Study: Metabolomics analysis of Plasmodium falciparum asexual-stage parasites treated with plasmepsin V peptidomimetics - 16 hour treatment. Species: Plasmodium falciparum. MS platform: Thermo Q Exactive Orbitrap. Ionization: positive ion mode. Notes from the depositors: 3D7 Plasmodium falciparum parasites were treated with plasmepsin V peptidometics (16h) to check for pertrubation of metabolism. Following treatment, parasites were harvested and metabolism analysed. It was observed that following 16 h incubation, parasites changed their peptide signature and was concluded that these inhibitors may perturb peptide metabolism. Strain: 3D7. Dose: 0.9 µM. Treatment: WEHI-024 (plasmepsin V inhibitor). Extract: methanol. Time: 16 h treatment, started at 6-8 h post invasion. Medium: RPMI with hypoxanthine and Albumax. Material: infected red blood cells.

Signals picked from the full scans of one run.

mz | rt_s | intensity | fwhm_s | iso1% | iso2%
824.532 | 967 | 7.0e4 | 10 | - | -
822.542 | 967 | 6.0e4 | 10 | - | -
486.695 | 967 | 5.6e4 | 20 | - | -
886.519 | 967 | 5.4e4 | 14 | - | -
524.667 | 967 | 3.7e4 | 9 | - | -
736.586 | 967 | 3.6e4 | 10 | - | -
448.738 | 968 | 9.2e4 | 17 | - | -
724.575 | 968 | 3.8e4 | 12 | - | -
472.322 | 969 | 4.3e4 | 8 | - | -
686.609 | 970 | 6.3e4 | 16 | 66 | -
227.212 | 970 | 4.8e4 | 13 | - | -
447.068 | 971 | 8.2e4 | 10 | - | -
649.642 | 971 | 3.6e4 | 12 | - | -
550.678 | 972 | 6.3e4 | 35 | - | -
784.582 | 973 | 3.9e4 | 26 | - | -
453.236 | 973 | 3.6e4 | 10 | - | -
812.587 | 974 | 8.7e4 | 60 | - | -
340.829 | 974 | 7.5e4 | 18 | - | -
850.545 | 974 | 6.6e4 | 32 | - | -
360.739 | 974 | 6.5e4 | 6 | - | -
302.565 | 974 | 5.4e4 | 11 | - | -
900.529 | 974 | 4.4e4 | 8 | - | -
209.069 | 974 | 4.2e4 | 6 | - | -
231.185 | 974 | 3.7e4 | 7 | - | -
674.676 | 974 | 3.7e4 | 4 | - | -
340.326 | 975 | 5.5e4 | 11 | - | -
163.075 | 975 | 4.8e4 | 4 | - | -
763.606 | 975 | 4.7e4 | 5 | - | -
549.686 | 975 | 3.9e4 | 5 | - | -
613.672 | 975 | 3.6e4 | 8 | - | -
619.639 | 976 | 3.6e4 | 12 | - | -
96.928 | 977 | 1.6e5 | 19 | - | -
614.669 | 977 | 5.9e4 | 52 | - | -
329.005 | 978 | 6.3e4 | 37 | - | -
713.628 | 978 | 5.8e4 | 5 | - | -
227.199 | 978 | 5.7e4 | 16 | - | -
498.401 | 978 | 5.0e4 | 5 | - | -
299.712 | 978 | 3.7e4 | 11 | - | -
142.086 | 978 | 3.6e4 | 5 | - | -
750.591 | 979 | 7.9e4 | 24 | - | -
814.583 | 979 | 9.3e4 | 34 | - | -
1014.494 | 979 | 4.2e4 | 10 | - | -
340.203 | 980 | 4.9e4 | 12 | - | -
912.542 | 980 | 4.9e4 | 27 | - | -
852.540 | 980 | 4.9e4 | 12 | - | -
632.650 | 980 | 3.8e4 | 12 | - | -
695.641 | 981 | 4.0e4 | 8 | - | -
279.158 | 982 | 1.4e5 | 311 | 23 | -
290.145 | 982 | 8.0e4 | 7 | - | -
663.648 | 982 | 3.6e4 | 14 | - | -
227.151 | 983 | 5.1e4 | 21 | - | -
340.717 | 983 | 4.1e4 | 14 | - | -
783.578 | 983 | 3.7e4 | 12 | - | -
813.584 | 984 | 3.8e4 | 21 | - | -
1114.445 | 984 | 3.6e4 | 15 | - | -
716.623 | 985 | 3.8e4 | 7 | - | -
833.558 | 985 | 3.7e4 | 11 | - | -
309.058 | 986 | 1.2e5 | 11 | - | -
678.654 | 986 | 5.5e4 | 23 | - | -
740.653 | 986 | 4.8e4 | 33 | - | -
340.327 | 986 | 4.4e4 | 9 | - | -
130.966 | 986 | 4.3e4 | 18 | - | -
212.079 | 986 | 4.0e4 | 7 | - | -
716.614 | 986 | 4.0e4 | 5 | - | -
851.544 | 986 | 3.8e4 | 15 | - | -
840.607 | 987 | 6.4e4 | 25 | - | -
453.277 | 987 | 6.1e4 | 26 | - | -
778.609 | 987 | 5.2e4 | 16 | - | -
112.087 | 987 | 4.0e4 | 8 | - | -
652.628 | 988 | 3.7e4 | 8 | - | -
172.984 | 989 | 1.7e5 | 15 | - | -
878.561 | 989 | 4.8e4 | 7 | - | -
383.216 | 989 | 4.5e4 | 16 | - | -
776.613 | 990 | 8.6e4 | 39 | 53 | -
340.190 | 990 | 6.8e4 | 16 | 36 | -
1014.492 | 990 | 4.9e4 | 8 | - | -
340.314 | 990 | 4.8e4 | 25 | - | -
227.138 | 990 | 4.7e4 | 10 | - | -
645.662 | 990 | 4.4e4 | 22 | - | -
827.591 | 991 | 4.5e4 | 7 | - | -
845.572 | 991 | 4.0e4 | 20 | - | -
727.636 | 991 | 3.6e4 | 13 | - | -
144.982 | 992 | 1.7e5 | 314 | - | -
146.980 | 992 | 8.9e4 | 250 | - | -
327.008 | 993 | 6.1e4 | 19 | - | -
914.538 | 993 | 5.9e4 | 30 | - | -
613.669 | 993 | 5.1e4 | 7 | - | -
247.166 | 993 | 5.0e4 | 25 | - | -
870.305 | 993 | 4.5e4 | 17 | - | -
887.331 | 993 | 4.1e4 | 18 | - | -
151.032 | 993 | 3.8e4 | 6 | - | -
738.655 | 994 | 9.4e4 | 39 | - | -
876.570 | 994 | 6.2e4 | 23 | - | -
908.260 | 994 | 4.3e4 | 16 | - | -
152.055 | 994 | 4.3e4 | 6 | - | -
984.496 | 994 | 4.0e4 | 11 | - | -
340.293 | 995 | 4.0e4 | 8 | - | -
578.697 | 995 | 3.6e4 | 21 | - | -
453.409 | 996 | 5.4e4 | 11 | - | -
745.618 | 996 | 4.8e4 | 10 | - | -
752.583 | 996 | 4.7e4 | 22 | - | -
676.656 | 998 | 9.5e4 | 43 | - | -
300.204 | 998 | 7.6e4 | 33 | 18 | -
838.610 | 998 | 6.5e4 | 35 | - | -
400.243 | 998 | 4.5e4 | 23 | - | -
552.671 | 998 | 4.3e4 | 4 | - | -
177.055 | 998 | 4.2e4 | 9 | - | -
764.600 | 998 | 3.7e4 | 15 | - | -
640.697 | 999 | 8.4e4 | 45 | - | -
605.017 | 999 | 6.5e4 | 13 | - | -
177.091 | 999 | 4.7e4 | 31 | - | -
696.639 | 999 | 3.7e4 | 6 | - | -
642.972 | 1001 | 4.7e4 | 5 | - | -
584.088 | 1002 | 1.5e5 | 16 | 19 | -
576.699 | 1002 | 7.1e4 | 32 | - | -
405.009 | 1002 | 4.8e4 | 17 | - | -
304.161 | 1004 | 5.5e4 | 7 | - | -
652.629 | 1004 | 4.7e4 | 9 | - | -
212.074 | 1005 | 4.7e4 | 8 | - | -
452.700 | 1005 | 4.7e4 | 10 | - | -
644.665 | 1005 | 3.7e4 | 26 | - | -
88.075 | 1005 | 3.7e4 | 8 | - | -
163.075 | 1006 | 3.8e4 | 7 | - | -
97.991 | 1008 | 9.1e4 | 38 | - | -
878.565 | 1008 | 3.8e4 | 4 | - | -
414.738 | 1009 | 5.1e4 | 55 | - | -
406.721 | 1013 | 3.9e4 | 5 | - | -
227.199 | 1014 | 5.4e4 | 17 | - | -
298.813 | 1014 | 3.9e4 | 19 | - | -
744.082 | 1016 | 9.7e4 | 18 | 27 | -
372.544 | 1017 | 1.5e5 | 15 | 30 | -
337.171 | 1017 | 1.4e5 | 16 | 18 | -
280.689 | 1017 | 5.7e4 | 16 | - | -
212.128 | 1017 | 4.2e4 | 9 | - | -
227.212 | 1017 | 3.8e4 | 8 | - | -
295.149 | 1018 | 4.4e4 | 10 | - | -
622.726 | 1018 | 3.8e4 | 16 | - | -
225.015 | 1018 | 3.6e4 | 13 | - | -
300.204 | 1020 | 8.6e4 | 24 | - | -
336.948 | 1020 | 8.2e4 | 14 | - | -
340.328 | 1020 | 5.9e4 | 10 | - | -
298.993 | 1021 | 1.1e5 | 14 | - | -
278.063 | 1021 | 1.1e5 | 13 | - | -
302.565 | 1021 | 7.6e4 | 5 | - | -
261.037 | 1021 | 7.1e4 | 13 | - | -
251.164 | 1021 | 6.8e4 | 23 | - | -
183.065 | 1021 | 4.1e4 | 8 | - | -
216.867 | 1022 | 4.8e4 | 21 | - | -
128.070 | 1023 | 3.7e4 | 10 | - | -
332.788 | 1024 | 7.3e4 | 48 | - | -
340.293 | 1024 | 5.3e4 | 6 | - | -
203.052 | 1024 | 5.1e4 | 9 | - | -
302.899 | 1024 | 4.4e4 | 6 | - | -
453.277 | 1025 | 6.0e4 | 40 | - | -
227.151 | 1025 | 6.0e4 | 21 | - | -
427.094 | 1025 | 5.2e4 | 10 | - | -
334.788 | 1025 | 3.8e4 | 17 | - | -
340.191 | 1026 | 7.2e4 | 7 | - | -
340.315 | 1026 | 5.3e4 | 21 | - | -
227.138 | 1026 | 4.6e4 | 8 | - | -
453.238 | 1026 | 4.3e4 | 8 | - | -
212.061 | 1026 | 3.6e4 | 8 | - | -
310.829 | 1029 | 6.7e4 | 25 | - | -
151.096 | 1029 | 5.2e4 | 19 | - | -
148.039 | 1029 | 5.2e4 | 11 | - | -
160.901 | 1031 | 1.1e5 | 75 | - | -
374.155 | 1032 | 1.0e5 | 15 | - | -
97.991 | 1032 | 1.0e5 | 14 | - | -
381.078 | 1032 | 3.6e4 | 26 | - | -
128.070 | 1034 | 4.0e4 | 8 | - | -
194.877 | 1035 | 1.4e5 | 65 | - | -
250.843 | 1035 | 1.2e5 | 50 | - | -
116.034 | 1035 | 5.4e4 | 8 | - | -
252.962 | 1037 | 1.5e5 | 13 | - | -
159.040 | 1037 | 1.2e5 | 14 | - | -
217.004 | 1037 | 7.9e4 | 12 | - | -
222.109 | 1037 | 7.5e4 | 13 | - | -
498.401 | 1037 | 5.8e4 | 20 | - | -
453.257 | 1037 | 3.6e4 | 10 | - | -
290.918 | 1038 | 5.0e4 | 5 | - | -
1049.386 | 1039 | 7.3e4 | 14 | 55 | -
340.203 | 1039 | 5.4e4 | 34 | - | -
216.010 | 1039 | 5.4e4 | 13 | - | -
212.116 | 1039 | 4.0e4 | 11 | - | -
113.107 | 1040 | 8.2e4 | 32 | - | -
1032.357 | 1040 | 6.5e4 | 13 | - | -
682.516 | 1040 | 3.7e4 | 5 | - | -
341.083 | 1042 | 4.2e4 | 10 | - | -
1070.315 | 1042 | 1.8e5 | 12 | 39 | 21
378.036 | 1042 | 1.3e5 | 13 | 11 | -
340.177 | 1042 | 6.2e4 | 11 | - | -
340.327 | 1042 | 5.8e4 | 16 | - | -
554.639 | 1042 | 4.9e4 | 8 | - | -
870.306 | 1042 | 4.5e4 | 10 | - | -
462.349 | 1043 | 5.3e4 | 8 | - | -
240.170 | 1043 | 4.0e4 | 16 | - | -
212.055 | 1043 | 3.7e4 | 7 | - | -
340.080 | 1044 | 3.0e5 | 13 | - | -
484.275 | 1044 | 1.5e5 | 20 | 29 | -
689.067 | 1044 | 1.3e5 | 13 | - | -
194.032 | 1044 | 7.1e4 | 27 | - | -
415.991 | 1044 | 6.3e4 | 12 | - | -
212.074 | 1044 | 5.0e4 | 116 | - | -
435.330 | 1044 | 3.9e4 | 9 | - | -
727.023 | 1045 | 1.1e5 | 14 | 39 | 42
484.115 | 1045 | 6.3e4 | 14 | - | -
340.315 | 1045 | 5.6e4 | 48 | - | -
616.170 | 1045 | 5.5e4 | 15 | - | -
227.151 | 1045 | 5.1e4 | 14 | - | -
453.428 | 1045 | 3.6e4 | 12 | - | -
340.718 | 1045 | 3.5e4 | 8 | - | -
209.068 | 1046 | 1.1e5 | 22 | - | -
711.048 | 1046 | 5.2e4 | 13 | - | -
691.066 | 1046 | 4.1e4 | 9 | - | -
346.047 | 1047 | 7.7e4 | 20 | - | -
908.260 | 1047 | 7.6e4 | 12 | 49 | -
824.996 | 1047 | 3.7e4 | 5 | - | -
690.069 | 1047 | 3.6e4 | 13 | - | -
635.139 | 1048 | 8.8e4 | 13 | - | -
453.237 | 1048 | 4.1e4 | 15 | - | -
347.166 | 1049 | 7.1e4 | 15 | - | -
787.042 | 1050 | 7.1e4 | 14 | - | -
673.094 | 1050 | 6.4e4 | 11 | - | -
326.057 | 1050 | 4.2e4 | 11 | - | -
749.081 | 1050 | 3.7e4 | 10 | - | -
340.190 | 1051 | 7.0e4 | 15 | - | -
340.339 | 1051 | 4.9e4 | 17 | - | -
212.061 | 1051 | 4.3e4 | 15 | - | -
227.138 | 1051 | 3.9e4 | 16 | - | -
212.134 | 1051 | 3.7e4 | 15 | - | -
319.160 | 1052 | 5.4e4 | 16 | - | -
175.119 | 1052 | 5.2e4 | 73 | - | -
393.311 | 1052 | 4.3e4 | 8 | - | -
165.054 | 1052 | 4.2e4 | 5 | - | -
193.143 | 1053 | 3.8e4 | 14 | - | -
342.265 | 1054 | 5.0e4 | 9 | - | -
383.216 | 1054 | 4.1e4 | 60 | - | -
94.929 | 1055 | 1.2e5 | 15 | - | -
286.819 | 1055 | 4.2e4 | 11 | - | -
224.956 | 1055 | 3.9e4 | 6 | - | -
196.877 | 1056 | 7.2e4 | 60 | - | -
212.079 | 1056 | 3.9e4 | 18 | - | -
234.869 | 1057 | 5.4e4 | 33 | - | -
272.233 | 1057 | 3.6e4 | 8 | - | -
230.853 | 1058 | 7.4e4 | 29 | - | -
187.000 | 1059 | 6.5e4 | 15 | - | -
194.084 | 1060 | 3.9e4 | 16 | - | -
205.118 | 1061 | 4.2e4 | 15 | - | -
316.814 | 1061 | 3.7e4 | 12 | - | -
340.192 | 1061 | 3.5e4 | 6 | - | -
112.931 | 1062 | 6.0e4 | 45 | - | -
270.845 | 1062 | 4.5e4 | 12 | - | -
130.966 | 1063 | 4.8e4 | 16 | - | -
250.188 | 1064 | 5.6e4 | 42 | - | -
212.058 | 1068 | 4.5e4 | 6 | - | -
212.127 | 1068 | 3.7e4 | 4 | - | -
158.922 | 1070 | 5.8e4 | 48 | - | -
233.924 | 1070 | 4.9e4 | 33 | - | -
144.927 | 1070 | 3.6e4 | 28 | - | -
249.071 | 1072 | 4.8e4 | 11 | - | -
340.340 | 1073 | 6.2e4 | 13 | - | -
177.091 | 1073 | 5.0e4 | 27 | - | -
351.249 | 1073 | 4.3e4 | 17 | - | -
453.409 | 1074 | 7.1e4 | 29 | - | -
227.199 | 1074 | 6.3e4 | 91 | - | -
340.804 | 1074 | 4.7e4 | 19 | - | -
265.886 | 1075 | 4.1e4 | 4 | - | -
252.144 | 1077 | 1.0e5 | 349 | - | -
227.151 | 1077 | 5.1e4 | 22 | - | -
453.395 | 1077 | 4.1e4 | 15 | - | -
508.002 | 1078 | 6.6e4 | 66 | - | -
227.138 | 1079 | 3.6e4 | 8 | - | -
217.950 | 1080 | 4.2e4 | 36 | - | -
234.077 | 1081 | 5.9e4 | 53 | - | -
222.112 | 1081 | 5.6e4 | 43 | - | -
163.075 | 1081 | 4.2e4 | 7 | - | -
177.054 | 1081 | 3.7e4 | 12 | - | -
178.903 | 1083 | 7.6e4 | 46 | - | -
213.177 | 1084 | 4.2e4 | 12 | - | -
177.957 | 1085 | 7.4e4 | 57 | - | -
174.887 | 1085 | 4.3e4 | 31 | - | -
1032.356 | 1085 | 4.0e4 | 20 | - | -
342.265 | 1086 | 4.7e4 | 26 | - | -
214.879 | 1086 | 4.3e4 | 42 | - | -
195.968 | 1087 | 5.2e4 | 43 | - | -
1032.362 | 1089 | 4.7e4 | 8 | - | -
302.898 | 1089 | 4.1e4 | 6 | - | -
244.201 | 1090 | 4.4e4 | 60 | - | -
188.115 | 1095 | 2.1e5 | 14 | - | -
340.329 | 1095 | 8.7e4 | 11 | - | -
302.565 | 1095 | 5.7e4 | 18 | - | -
227.213 | 1095 | 5.2e4 | 15 | - | -
453.451 | 1095 | 4.7e4 | 10 | - | -
277.179 | 1095 | 3.8e4 | 9 | - | -
357.282 | 1096 | 7.3e4 | 232 | - | -
340.293 | 1096 | 6.8e4 | 52 | - | -
340.203 | 1096 | 6.7e4 | 14 | 35 | -
168.989 | 1096 | 3.8e4 | 13 | - | -
227.144 | 1096 | 3.7e4 | 4 | - | -
453.257 | 1096 | 3.6e4 | 22 | - | -
130.933 | 1098 | 3.7e4 | 28 | - | -
162.076 | 1099 | 3.9e4 | 9 | - | -
136.931 | 1101 | 3.8e4 | 16 | - | -
128.070 | 1101 | 3.6e4 | 13 | - | -
327.008 | 1103 | 5.3e4 | 95 | - | -
375.224 | 1104 | 6.3e4 | 16 | - | -
331.755 | 1105 | 1.2e5 | 164 | - | -
453.410 | 1105 | 6.6e4 | 27 | - | -
212.129 | 1106 | 3.7e4 | 15 | - | -
340.315 | 1110 | 4.3e4 | 8 | - | -
158.154 | 1111 | 5.5e4 | 22 | - | -
123.055 | 1111 | 3.8e4 | 13 | - | -
229.181 | 1112 | 8.7e4 | 312 | - | -
310.009 | 1113 | 1.2e5 | 14 | - | -
491.994 | 1113 | 5.9e4 | 12 | - | -
340.203 | 1113 | 5.3e4 | 29 | - | -
416.010 | 1114 | 4.6e4 | 13 | - | -
394.029 | 1115 | 1.6e5 | 13 | 7 | -
529.948 | 1115 | 5.2e4 | 9 | - | -
212.079 | 1115 | 3.7e4 | 7 | - | -
649.896 | 1115 | 3.7e4 | 12 | - | -
606.083 | 1116 | 7.2e4 | 14 | - | -
302.898 | 1116 | 4.5e4 | 6 | - | -
513.976 | 1117 | 6.9e4 | 13 | - | -
285.742 | 1117 | 5.4e4 | 39 | - | -
378.057 | 1118 | 1.6e5 | 15 | 9 | -
627.913 | 1118 | 4.4e4 | 8 | - | -
239.139 | 1118 | 4.1e4 | 19 | - | -
435.049 | 1118 | 3.7e4 | 10 | - | -
711.142 | 1118 | 3.7e4 | 9 | - | -
453.277 | 1119 | 6.6e4 | 100 | - | -
150.026 | 1119 | 4.8e4 | 43 | - | -
218.110 | 1120 | 5.8e4 | 97 | - | -
176.961 | 1120 | 5.8e4 | 28 | - | -
85.064 | 1121 | 4.3e4 | 267 | - | -
276.196 | 1122 | 8.1e4 | 158 | - | -
257.152 | 1122 | 4.2e4 | 17 | - | -
340.179 | 1123 | 6.3e4 | 7 | - | -
195.959 | 1123 | 4.7e4 | 21 | - | -
158.912 | 1123 | 4.2e4 | 29 | - | -
453.221 | 1123 | 4.0e4 | 6 | - | -
497.337 | 1123 | 4.0e4 | 12 | - | -
212.056 | 1123 | 3.9e4 | 4 | - | -
292.941 | 1124 | 8.2e4 | 19 | - | -
340.327 | 1124 | 7.4e4 | 6 | 39 | -
177.948 | 1124 | 4.6e4 | 24 | - | -
453.447 | 1124 | 4.5e4 | 6 | - | -
132.102 | 1124 | 4.4e4 | 84 | - | -
227.212 | 1124 | 4.3e4 | 9 | - | -
212.128 | 1124 | 4.2e4 | 6 | - | -
227.131 | 1124 | 3.6e4 | 6 | - | -
236.985 | 1125 | 6.4e4 | 23 | - | -
218.974 | 1127 | 1.3e5 | 25 | - | -
340.293 | 1127 | 6.1e4 | 16 | - | -
260.001 | 1129 | 4.2e4 | 15 | - | -
104.070 | 1133 | 6.7e4 | 164 | - | -
227.151 | 1135 | 5.3e4 | 68 | - | -
340.338 | 1135 | 5.3e4 | 12 | - | -
235.117 | 1137 | 8.2e4 | 321 | - | -
453.410 | 1140 | 6.1e4 | 15 | - | -
340.315 | 1143 | 6.9e4 | 24 | 35 | -
340.293 | 1143 | 5.9e4 | 25 | - | -
227.138 | 1143 | 5.8e4 | 12 | - | -
453.237 | 1143 | 5.4e4 | 21 | - | -
299.712 | 1143 | 4.8e4 | 4 | - | -
599.401 | 1143 | 4.6e4 | 35 | - | -
453.429 | 1143 | 4.2e4 | 21 | - | -
452.359 | 1144 | 5.7e4 | 69 | - | -
424.102 | 1145 | 8.0e4 | 13 | - | -
136.931 | 1145 | 3.9e4 | 13 | - | -
100.112 | 1146 | 1.1e5 | 349 | - | -
142.948 | 1146 | 3.8e4 | 8 | - | -
294.206 | 1147 | 3.9e4 | 63 | - | -
306.093 | 1149 | 4.4e4 | 15 | - | -
340.203 | 1150 | 3.6e4 | 8 | - | -
218.984 | 1151 | 9.3e4 | 139 | - | -
472.377 | 1151 | 7.1e4 | 289 | - | -
193.143 | 1151 | 3.7e4 | 23 | - | -
166.050 | 1153 | 2.8e5 | 273 | 10 | -
285.240 | 1153 | 1.4e5 | 236 | - | -
340.717 | 1154 | 4.0e4 | 10 | - | -
340.327 | 1159 | 5.5e4 | 14 | 38 | -
351.249 | 1160 | 4.5e4 | 8 | - | -
195.065 | 1161 | 5.0e4 | 88 | - | -
199.169 | 1161 | 4.3e4 | 34 | - | -
163.075 | 1162 | 3.9e4 | 20 | - | -
349.766 | 1163 | 7.4e4 | 33 | - | -
342.265 | 1163 | 4.5e4 | 40 | - | -
312.217 | 1168 | 3.7e4 | 27 | - | -
227.199 | 1169 | 5.2e4 | 62 | - | -
183.065 | 1169 | 4.3e4 | 18 | - | -
302.565 | 1170 | 6.5e4 | 15 | - | -
239.127 | 1170 | 5.7e4 | 155 | - | -
195.968 | 1172 | 6.6e4 | 173 | - | -
227.214 | 1172 | 4.3e4 | 7 | - | -
165.054 | 1173 | 4.5e4 | 17 | - | -
227.218 | 1173 | 3.7e4 | 10 | - | -
268.104 | 1174 | 7.9e4 | 273 | - | -
196.133 | 1174 | 3.9e4 | 11 | - | -
176.923 | 1174 | 3.8e4 | 20 | - | -
